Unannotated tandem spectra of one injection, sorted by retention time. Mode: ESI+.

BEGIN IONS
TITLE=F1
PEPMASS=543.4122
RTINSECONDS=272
414.5049 5
371.2110 4
350.9727 4
331.1623 4
273.2090 20
272.2045 100
271.1913 22
270.1880 50
184.0791 4
END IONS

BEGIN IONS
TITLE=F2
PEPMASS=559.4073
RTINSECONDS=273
368.1104 5
358.1381 4
289.1995 12
288.1979 67
275.2263 5
273.2012 13
272.2014 100
270.1906 41
169.0981 6
162.0529 4
END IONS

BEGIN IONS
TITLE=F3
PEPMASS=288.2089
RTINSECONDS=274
286.2045 14
186.0928 41
176.0698 9
175.0633 46
173.0826 10
172.0766 35
162.0557 23
160.0725 19
159.0689 100
158.0597 13
END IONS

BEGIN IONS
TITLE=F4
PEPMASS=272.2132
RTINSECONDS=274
270.1870 92
198.0906 7
186.0894 28
185.0829 50
184.0773 98
173.0807 18
172.0759 61
168.0828 10
160.0706 13
159.0688 100
END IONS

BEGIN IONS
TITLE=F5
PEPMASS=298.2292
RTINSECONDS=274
296.2039 28
212.1051 10
200.1086 7
186.0902 15
185.0833 9
184.0731 22
173.0836 16
172.0772 90
160.0722 17
159.0687 100
END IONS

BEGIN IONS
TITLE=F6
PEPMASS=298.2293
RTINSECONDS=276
296.2024 15
210.0924 6
199.1035 6
198.0930 8
186.0934 6
184.0766 11
173.0818 19
172.0771 100
160.0731 14
159.0685 77
END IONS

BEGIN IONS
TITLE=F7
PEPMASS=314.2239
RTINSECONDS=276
296.2076 46
188.0706 41
186.0852 25
184.0738 60
175.0623 47
174.0526 26
172.0786 71
162.0558 54
160.0717 90
159.0717 100
END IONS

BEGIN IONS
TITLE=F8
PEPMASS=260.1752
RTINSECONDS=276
258.1493 17
189.0674 15
188.0709 50
176.0643 37
175.0635 100
174.0486 14
163.0601 15
159.0617 40
147.0665 48
146.0605 26
END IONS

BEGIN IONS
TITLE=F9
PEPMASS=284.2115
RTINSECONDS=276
198.0914 33
186.0595 43
185.0867 29
184.0790 68
175.0621 100
174.0555 17
172.0734 32
159.0680 44
147.0701 19
146.0637 17
END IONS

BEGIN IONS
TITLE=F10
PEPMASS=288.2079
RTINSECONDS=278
286.2081 33
202.0871 4
188.0727 29
176.0710 17
175.0642 100
172.0732 7
159.0680 9
147.0693 16
146.0629 11
END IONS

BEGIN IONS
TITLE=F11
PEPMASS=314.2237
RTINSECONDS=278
216.1042 23
212.1094 23
199.0943 21
184.0778 33
176.0649 29
174.0577 26
172.0756 99
160.0747 42
159.0695 100
158.0601 30
END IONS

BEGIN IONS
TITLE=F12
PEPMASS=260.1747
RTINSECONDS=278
252.9598 14
244.1667 16
188.0789 17
186.0591 17
177.0728 18
176.0718 11
175.0659 100
159.0677 30
147.0719 47
146.0635 36
END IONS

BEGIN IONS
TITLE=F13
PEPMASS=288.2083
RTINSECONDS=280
286.2054 40
189.0788 11
188.0727 29
186.0563 20
176.0688 16
175.0645 100
174.0550 8
159.0703 12
147.0667 22
146.0611 21
END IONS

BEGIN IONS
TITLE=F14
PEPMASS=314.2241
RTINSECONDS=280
230.1208 20
212.1096 21
198.0963 19
184.0756 28
183.0692 24
176.0735 23
175.0617 22
172.0772 70
162.0604 25
159.0682 100
END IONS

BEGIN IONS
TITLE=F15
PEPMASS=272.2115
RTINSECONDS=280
270.1881 78
188.0703 42
186.0887 33
185.0863 58
184.0759 96
177.0306 17
175.0600 25
173.0837 27
172.0820 69
159.0684 100
END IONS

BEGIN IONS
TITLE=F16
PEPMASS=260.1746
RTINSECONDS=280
221.9473 8
200.0711 14
189.0716 21
188.0682 32
177.0815 8
175.0645 100
174.0578 12
148.0632 14
147.0683 17
133.0600 8
END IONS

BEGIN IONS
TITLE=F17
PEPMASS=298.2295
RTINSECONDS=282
296.2039 56
210.0933 13
198.0891 9
186.0923 11
185.0827 9
184.0770 19
173.0821 19
172.0767 100
160.0742 19
159.0691 91
END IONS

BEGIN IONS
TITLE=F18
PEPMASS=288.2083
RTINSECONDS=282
286.1976 30
189.0802 11
188.0730 30
186.0569 69
176.0674 8
175.0652 100
174.0568 6
159.0685 11
147.0698 13
146.0623 21
END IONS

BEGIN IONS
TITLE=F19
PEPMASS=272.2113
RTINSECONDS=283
270.1862 100
186.0915 11
185.0801 38
184.0799 33
173.0835 34
172.0767 26
162.0692 8
160.0782 12
159.0689 53
124.9095 11
END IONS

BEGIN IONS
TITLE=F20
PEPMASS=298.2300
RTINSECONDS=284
296.2037 11
200.1089 4
198.0932 7
186.0925 9
185.0832 7
184.0776 9
173.0828 21
172.0774 100
160.0727 13
159.0700 75
END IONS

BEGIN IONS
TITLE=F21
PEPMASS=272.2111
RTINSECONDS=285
270.1896 81
262.9620 13
225.0444 15
185.0905 19
184.0743 60
172.0789 33
161.0809 12
160.0712 14
159.0712 100
145.0690 14
END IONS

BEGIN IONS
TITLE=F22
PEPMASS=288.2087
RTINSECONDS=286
286.1893 43
202.0882 6
189.0779 13
188.0726 31
186.0580 38
176.0677 11
175.0649 100
159.0675 8
147.0680 16
146.0614 14
END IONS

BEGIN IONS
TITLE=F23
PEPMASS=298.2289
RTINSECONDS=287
296.2039 100
224.1072 11
211.1001 12
210.0959 35
196.0763 13
185.0835 18
184.0786 26
173.0838 19
172.0784 71
159.0692 71
END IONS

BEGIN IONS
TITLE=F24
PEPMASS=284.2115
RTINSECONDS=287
201.0760 8
200.0730 19
188.0734 10
186.0573 100
185.0857 18
184.0771 23
175.0641 19
172.0755 13
159.0687 13
146.0616 11
END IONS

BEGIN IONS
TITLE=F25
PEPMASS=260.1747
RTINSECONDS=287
189.0767 22
188.0624 13
186.0605 42
175.0663 100
174.0612 33
159.0725 17
147.0664 31
146.0609 34
133.0524 27
END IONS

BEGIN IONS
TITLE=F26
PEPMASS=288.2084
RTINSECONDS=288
286.1851 100
200.0733 7
189.0766 13
188.0697 39
187.0621 15
186.0565 93
176.0689 18
175.0642 90
147.0672 13
146.0625 15
END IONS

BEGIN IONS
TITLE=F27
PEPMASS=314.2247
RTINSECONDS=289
296.1985 27
202.0878 21
198.0928 31
189.0777 21
176.0723 43
175.0650 51
172.0780 67
162.0562 20
160.0761 21
159.0676 100
END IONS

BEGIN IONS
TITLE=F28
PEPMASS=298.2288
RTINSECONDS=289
296.2036 43
210.0948 20
198.0950 22
185.0891 10
184.0751 22
183.0670 20
172.0768 93
168.0808 12
160.0705 17
159.0702 100
END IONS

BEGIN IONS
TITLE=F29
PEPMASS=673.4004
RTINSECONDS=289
527.3229 30
504.2526 11
503.2419 39
391.1494 11
382.2637 22
381.2621 93
333.1202 17
315.1074 100
211.1356 18
169.0451 11
END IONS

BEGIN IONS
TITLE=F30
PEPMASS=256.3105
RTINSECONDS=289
207.0495 100
186.0561 69
185.1009 53
END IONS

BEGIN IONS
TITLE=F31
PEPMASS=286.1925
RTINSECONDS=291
202.0876 8
201.0755 8
200.0721 7
188.0719 15
186.0582 100
176.0699 7
175.0647 57
174.0564 6
147.0693 9
146.0626 27
END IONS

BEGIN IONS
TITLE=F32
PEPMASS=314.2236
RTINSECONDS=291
312.2326 50
297.3324 29
227.1340 33
196.0827 39
188.0734 54
185.0841 29
175.0663 65
174.0566 56
172.0800 85
159.0712 100
END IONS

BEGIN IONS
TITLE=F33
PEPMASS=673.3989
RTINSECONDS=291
529.3063 9
528.3243 21
527.3279 29
504.2552 9
503.2542 35
382.2635 19
381.2599 100
333.1210 22
315.1076 88
211.1281 14
END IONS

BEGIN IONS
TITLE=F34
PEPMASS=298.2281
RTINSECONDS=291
296.2031 66
210.0899 18
186.0900 44
185.0846 20
184.0835 32
173.0754 25
172.0766 81
160.0794 30
159.0690 100
146.0612 22
END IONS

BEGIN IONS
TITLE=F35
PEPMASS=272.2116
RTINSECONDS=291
270.1856 100
188.0705 27
186.0910 36
185.0848 49
184.0765 47
172.0747 37
160.0748 14
159.0687 30
145.0461 18
92.0619 17
END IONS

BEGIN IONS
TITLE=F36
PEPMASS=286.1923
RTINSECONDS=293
202.0882 6
201.0780 6
200.0721 7
188.0726 15
187.0602 9
186.0571 100
175.0644 30
174.0554 8
146.0616 15
END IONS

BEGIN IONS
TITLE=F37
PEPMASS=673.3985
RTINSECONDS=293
527.3247 21
503.2500 21
403.1512 8
382.2678 9
381.2621 100
333.1162 7
316.1072 6
315.1055 63
211.1319 14
85.0279 9
END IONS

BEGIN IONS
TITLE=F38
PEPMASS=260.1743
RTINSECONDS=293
258.1537 9
243.1522 13
226.1072 13
187.0491 12
186.0847 12
176.0691 11
175.0665 100
147.0721 9
146.0744 13
107.0544 9
END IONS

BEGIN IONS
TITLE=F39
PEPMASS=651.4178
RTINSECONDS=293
293.1251 22
275.1137 14
239.0982 16
189.1529 17
171.1432 66
153.1283 100
135.1172 25
121.0643 10
111.0480 23
107.0852 17
END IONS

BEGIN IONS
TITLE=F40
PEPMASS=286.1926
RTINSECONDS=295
202.0843 5
201.0792 7
200.0717 5
189.0783 7
188.0727 19
187.0612 15
186.0561 100
175.0638 29
174.0562 7
146.0584 11
END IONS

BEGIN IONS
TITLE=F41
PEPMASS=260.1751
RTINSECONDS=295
236.9890 39
228.1434 24
198.0869 28
188.0744 47
186.0911 24
175.0576 100
160.0388 28
158.0612 27
154.0718 27
146.0610 31
END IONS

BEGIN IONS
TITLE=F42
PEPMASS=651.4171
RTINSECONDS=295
293.1228 11
275.1122 16
239.0968 13
189.1504 19
172.1416 13
171.1389 83
153.1289 100
153.0591 8
135.1195 36
111.0479 11
END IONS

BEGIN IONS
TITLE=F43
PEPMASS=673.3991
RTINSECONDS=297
528.3401 11
527.3192 43
503.2483 46
382.2635 29
381.2606 100
357.1885 26
333.1154 19
316.1077 20
315.1050 74
211.1321 25
END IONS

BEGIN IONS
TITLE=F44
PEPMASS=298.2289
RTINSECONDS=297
296.2031 8
198.0934 15
186.0880 23
185.0830 44
184.0761 100
173.0802 10
172.0767 57
168.0818 20
160.0729 8
159.0691 66
END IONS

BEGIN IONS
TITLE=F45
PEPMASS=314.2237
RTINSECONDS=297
312.2296 100
198.0919 36
188.0694 38
175.0638 88
174.0555 40
173.0833 21
172.0767 66
159.0701 79
158.0610 25
146.0627 61
END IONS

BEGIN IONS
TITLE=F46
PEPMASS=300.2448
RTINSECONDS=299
298.2181 100
186.0924 8
185.0838 28
184.0760 37
173.0820 8
172.0753 29
160.0730 6
159.0688 41
END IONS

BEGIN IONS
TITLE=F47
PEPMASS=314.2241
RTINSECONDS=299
312.2334 100
202.0881 12
188.0728 20
184.0770 12
176.0739 15
175.0623 28
172.0762 31
162.0539 12
159.0690 55
146.0596 15
END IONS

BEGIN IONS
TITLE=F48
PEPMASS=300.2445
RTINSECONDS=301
298.2182 100
198.0911 5
186.0901 19
185.0842 34
184.0763 45
173.0839 12
172.0772 38
168.0817 5
160.0770 5
159.0694 46
END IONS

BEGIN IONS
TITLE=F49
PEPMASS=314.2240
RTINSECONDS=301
312.2301 100
188.0715 36
186.0838 24
175.0639 58
174.0574 19
172.0739 40
160.0725 26
159.0690 59
147.0670 18
146.0629 36
END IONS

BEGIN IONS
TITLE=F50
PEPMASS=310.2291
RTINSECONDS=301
225.1075 30
211.0955 27
210.0909 83
186.0908 66
185.0879 39
183.0770 28
173.0916 32
172.0741 53
159.0676 100
133.0229 27
END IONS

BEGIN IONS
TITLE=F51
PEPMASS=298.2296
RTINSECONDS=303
198.0918 9
186.0892 19
185.0839 56
184.0771 100
173.0854 4
172.0772 38
168.0829 12
160.0748 6
159.0695 39
END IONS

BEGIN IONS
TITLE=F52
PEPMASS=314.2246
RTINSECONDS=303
312.2091 30
189.0833 20
188.0737 52
186.0547 27
176.0640 23
175.0651 91
172.0751 33
162.0571 22
159.0682 100
146.0577 21
END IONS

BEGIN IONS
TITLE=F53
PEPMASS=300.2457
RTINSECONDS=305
298.2189 100
198.0923 5
186.0919 14
185.0850 31
184.0771 48
173.0845 10
172.0772 63
160.0754 11
159.0697 98
END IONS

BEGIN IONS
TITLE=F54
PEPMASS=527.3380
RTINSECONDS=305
515.6093 8
510.4981 8
397.3856 9
381.2623 83
358.1939 12
357.1914 100
329.1813 9
303.7518 9
212.1341 9
211.1329 98
END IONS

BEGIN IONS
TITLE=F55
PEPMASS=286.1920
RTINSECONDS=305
202.0899 23
200.0773 8
188.0710 9
187.0621 10
186.0574 100
175.0648 33
174.0546 9
159.0675 11
147.0669 9
146.0637 20
END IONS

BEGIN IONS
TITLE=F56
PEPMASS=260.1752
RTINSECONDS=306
201.0762 15
188.0699 41
175.0630 100
162.1095 15
147.0639 17
146.0607 22
131.0672 12
120.0561 16
END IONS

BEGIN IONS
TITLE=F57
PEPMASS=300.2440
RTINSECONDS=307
298.2190 100
214.1209 6
187.1007 7
186.0879 18
185.0835 38
184.0769 23
173.0852 9
172.0759 34
160.0707 5
159.0694 52
END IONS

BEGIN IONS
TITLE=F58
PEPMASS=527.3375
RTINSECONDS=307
383.2686 9
382.2711 35
381.2624 100
359.2027 16
358.2026 16
357.1866 95
212.1339 16
211.1303 87
187.0593 15
169.0458 17
END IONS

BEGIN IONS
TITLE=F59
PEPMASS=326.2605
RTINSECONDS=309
324.2344 100
199.0966 16
198.0932 26
185.0806 17
184.0772 22
174.0829 7
173.0807 13
172.0760 84
160.0768 17
159.0693 29
END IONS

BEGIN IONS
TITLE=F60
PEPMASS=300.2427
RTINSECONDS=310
298.3518 31
298.2204 82
256.1736 19
239.1429 19
216.0985 19
186.0877 55
185.0880 20
184.0763 83
172.0725 85
159.0685 100
END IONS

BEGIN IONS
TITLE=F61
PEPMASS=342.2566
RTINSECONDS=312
340.2306 56
325.2618 47
324.2341 86
228.1404 53
198.0901 95
172.0824 100
169.0155 44
165.0121 56
162.0574 75
159.0648 65
END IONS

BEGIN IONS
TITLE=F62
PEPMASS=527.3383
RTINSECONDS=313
382.2680 18
381.2640 95
358.1909 14
357.1880 100
300.0415 5
242.1486 6
212.1379 9
211.1309 80
187.0579 24
169.0482 10
END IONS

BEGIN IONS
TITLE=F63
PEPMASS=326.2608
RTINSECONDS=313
324.2337 100
199.0970 7
198.0914 42
186.0911 18
185.0853 12
184.0782 29
173.0834 22
172.0762 66
160.0769 16
159.0688 27
END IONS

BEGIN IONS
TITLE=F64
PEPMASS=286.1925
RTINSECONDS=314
284.3302 61
202.0859 15
201.0799 20
188.0690 23
186.0576 77
176.0731 18
175.0617 100
159.0660 24
147.0639 13
146.0607 34
END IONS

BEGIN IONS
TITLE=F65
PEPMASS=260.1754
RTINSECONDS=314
235.0692 42
190.0682 58
176.0731 40
175.0662 38
159.0673 34
148.0705 41
147.0654 100
146.0722 40
145.0840 59
104.0483 37
END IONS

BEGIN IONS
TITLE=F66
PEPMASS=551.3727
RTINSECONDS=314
514.4374 12
465.2424 14
457.8774 10
403.9310 10
380.1718 31
379.1705 100
281.1370 10
244.1296 10
199.0926 10
142.0596 9
END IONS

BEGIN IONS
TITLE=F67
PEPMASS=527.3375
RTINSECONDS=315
382.2694 23
381.2623 100
358.1937 15
357.1879 82
212.1331 9
211.1318 47
193.1212 4
187.0567 12
169.0461 15
END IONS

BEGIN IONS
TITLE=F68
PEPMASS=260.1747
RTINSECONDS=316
210.0874 10
188.0734 16
186.0531 21
185.9171 8
175.0611 100
162.0646 15
160.0709 13
148.0666 15
146.0580 28
134.0616 11
END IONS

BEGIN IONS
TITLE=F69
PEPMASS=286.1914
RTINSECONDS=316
284.3290 37
284.2023 14
188.0718 32
187.0592 39
186.0544 88
175.0645 100
172.0866 15
147.0718 21
146.0572 17
91.0553 15
END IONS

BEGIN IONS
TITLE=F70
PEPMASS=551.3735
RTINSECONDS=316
549.2903 23
488.8419 9
479.2635 12
465.2463 10
397.1700 13
380.1754 27
379.1736 100
233.1112 28
216.1358 9
156.0720 20
END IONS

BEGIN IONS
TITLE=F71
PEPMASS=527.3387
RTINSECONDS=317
382.2648 21
381.2600 100
359.2016 5
358.1921 10
357.1908 86
229.1389 4
212.1314 7
211.1336 76
187.0587 6
169.0514 8
END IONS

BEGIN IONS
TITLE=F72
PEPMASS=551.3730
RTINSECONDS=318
465.2522 13
381.1753 17
380.1791 16
379.1711 100
271.1592 10
234.1125 10
228.1335 10
215.0219 10
199.0926 11
149.0204 18
END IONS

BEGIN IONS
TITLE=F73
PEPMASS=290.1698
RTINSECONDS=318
288.1973 100
245.1135 12
221.1119 20
200.1103 11
189.0477 10
175.0630 25
158.0530 14
147.0659 21
133.0450 9
93.0612 9
END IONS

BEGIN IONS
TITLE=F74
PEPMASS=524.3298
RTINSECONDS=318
382.2633 10
381.2621 100
357.1892 75
355.2124 4
245.1335 6
211.1301 47
187.0540 7
171.1362 14
169.0482 16
153.1276 8
END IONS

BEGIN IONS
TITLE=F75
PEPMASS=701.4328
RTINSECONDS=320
555.3427 55
531.3109 18
503.2530 21
410.2896 40
409.2905 68
371.1606 15
333.1149 15
316.1109 16
315.1047 100
211.1312 24
END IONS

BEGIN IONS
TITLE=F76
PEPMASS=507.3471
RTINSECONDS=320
421.2139 12
366.0330 12
171.1373 78
154.1345 15
153.1289 100
142.0668 9
135.1188 51
129.0606 10
83.0815 10
83.0060 10
END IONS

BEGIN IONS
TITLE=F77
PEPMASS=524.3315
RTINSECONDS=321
514.6243 24
381.2606 100
357.1900 80
330.9756 19
327.3097 19
298.1778 17
287.1211 18
211.1301 60
208.1051 21
172.1365 17
END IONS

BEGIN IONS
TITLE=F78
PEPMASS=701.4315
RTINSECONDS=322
556.3552 13
555.3498 18
531.2717 11
410.2941 25
409.2924 65
357.1548 10
343.4184 13
333.1194 14
315.1092 100
211.1339 38
END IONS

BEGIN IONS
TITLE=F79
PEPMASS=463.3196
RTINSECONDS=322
437.1399 100
385.3683 62
385.1807 65
375.0646 68
327.1029 100
229.0201 65
194.1677 78
186.0908 65
112.0508 73
104.0548 65
END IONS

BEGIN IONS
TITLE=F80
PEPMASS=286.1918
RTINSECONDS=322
284.3285 98
199.0961 30
188.0575 25
186.0521 100
185.0835 25
184.0703 24
175.0638 77
154.0716 29
146.0636 32
132.0396 32
END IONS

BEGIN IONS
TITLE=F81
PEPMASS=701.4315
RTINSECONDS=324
556.3412 9
555.3492 26
504.2528 10
503.2470 20
410.2984 15
409.2914 100
316.1095 9
315.1046 92
239.1545 12
211.1286 10
END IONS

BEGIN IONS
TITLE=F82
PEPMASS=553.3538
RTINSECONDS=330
450.2711 15
408.2754 17
407.2762 100
380.1803 19
357.1888 82
268.1760 15
212.1341 31
211.1337 65
196.0999 29
169.0482 31
END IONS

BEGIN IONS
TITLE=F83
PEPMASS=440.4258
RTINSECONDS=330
384.3556 9
341.3171 20
340.3213 100
330.6517 7
300.2866 22
284.2666 15
283.2655 52
212.1248 7
123.1205 7
84.0781 8
END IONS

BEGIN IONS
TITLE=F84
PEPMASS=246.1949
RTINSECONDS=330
232.1632 42
231.1605 66
230.1524 100
220.7803 16
216.1394 43
215.1341 14
189.1248 16
186.0560 16
174.1331 13
159.0724 14
END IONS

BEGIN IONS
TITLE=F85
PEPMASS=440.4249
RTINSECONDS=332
366.3391 6
342.3285 8
341.3249 21
340.3231 100
304.8974 6
301.2981 11
300.2950 26
284.2697 15
283.2658 78
102.0901 11
END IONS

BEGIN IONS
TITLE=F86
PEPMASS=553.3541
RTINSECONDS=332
551.7260 13
537.2835 14
408.2777 27
407.2800 83
390.9320 15
358.2014 28
357.1902 100
308.1674 11
281.2228 18
211.1319 100
END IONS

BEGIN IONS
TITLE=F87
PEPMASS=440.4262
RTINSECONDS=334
341.3292 17
340.3255 100
300.2923 18
298.2781 5
284.2637 12
283.2686 53
263.1169 4
102.0921 5
81.0723 4
END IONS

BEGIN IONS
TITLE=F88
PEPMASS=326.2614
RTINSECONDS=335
324.2347 48
248.0367 40
242.1531 32
186.2303 29
186.0912 35
185.0797 27
184.0810 70
172.0772 100
159.0679 93
111.0210 45
END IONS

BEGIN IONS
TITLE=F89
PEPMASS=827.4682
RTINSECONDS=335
655.2138 5
427.2133 5
426.2192 28
425.2200 100
366.1975 7
365.1982 21
END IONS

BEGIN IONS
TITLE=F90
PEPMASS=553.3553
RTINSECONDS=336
408.2898 11
407.2776 87
359.2087 10
358.1889 19
357.1896 95
287.1220 11
268.1762 6
212.1301 5
211.1316 100
169.0520 8
END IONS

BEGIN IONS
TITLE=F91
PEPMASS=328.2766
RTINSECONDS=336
326.3749 15
326.2481 100
205.0367 14
203.0994 13
185.0837 25
184.0761 14
173.0834 20
168.1049 16
160.0790 28
159.0735 19
END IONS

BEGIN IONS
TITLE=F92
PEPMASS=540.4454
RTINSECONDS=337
538.3356 10
426.2276 10
425.2149 16
341.3193 23
340.3184 100
300.2958 15
287.1760 13
283.2609 39
102.0898 20
81.0723 14
END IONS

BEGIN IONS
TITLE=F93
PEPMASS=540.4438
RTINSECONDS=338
537.3724 9
425.2282 7
366.3338 13
346.1174 8
341.3271 23
340.3234 100
309.1306 7
283.2692 67
128.1070 7
123.1250 15
END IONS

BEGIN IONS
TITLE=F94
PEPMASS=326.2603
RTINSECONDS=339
198.1011 25
191.1510 15
186.2128 18
185.0834 100
184.0775 67
172.0870 24
171.0350 17
168.0820 25
159.0658 65
158.0612 22
END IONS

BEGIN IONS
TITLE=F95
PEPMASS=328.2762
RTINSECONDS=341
326.3819 28
326.2469 100
315.3699 45
202.0897 29
184.0700 34
176.0645 32
172.0721 68
168.0715 31
159.0677 77
86.0947 30
END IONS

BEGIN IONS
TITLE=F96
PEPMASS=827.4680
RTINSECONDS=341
426.2171 19
425.2159 100
365.1917 11
END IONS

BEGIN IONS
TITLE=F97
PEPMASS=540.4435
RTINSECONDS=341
497.2878 10
441.2138 7
425.2026 11
395.9634 7
341.3273 24
340.3188 100
285.1806 7
283.2682 22
233.1185 16
123.1208 7
END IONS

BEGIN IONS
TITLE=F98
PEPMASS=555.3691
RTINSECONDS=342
411.2209 26
410.3018 31
409.2889 100
385.2201 49
357.1865 98
313.1199 16
245.1427 18
241.1669 16
239.1605 31
211.1250 90
END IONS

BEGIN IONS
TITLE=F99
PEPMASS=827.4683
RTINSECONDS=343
500.3795 4
427.2279 10
426.2246 17
425.2118 100
365.1909 11
281.1255 5
END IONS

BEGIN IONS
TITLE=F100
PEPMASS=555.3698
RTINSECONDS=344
410.3005 20
409.2961 100
387.2337 9
386.8960 9
385.2165 38
357.1918 75
239.1651 42
211.1353 37
169.0443 18
151.1344 9
END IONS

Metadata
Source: Pseudomonas aeruginosa
Instrument: microTOF LC
Run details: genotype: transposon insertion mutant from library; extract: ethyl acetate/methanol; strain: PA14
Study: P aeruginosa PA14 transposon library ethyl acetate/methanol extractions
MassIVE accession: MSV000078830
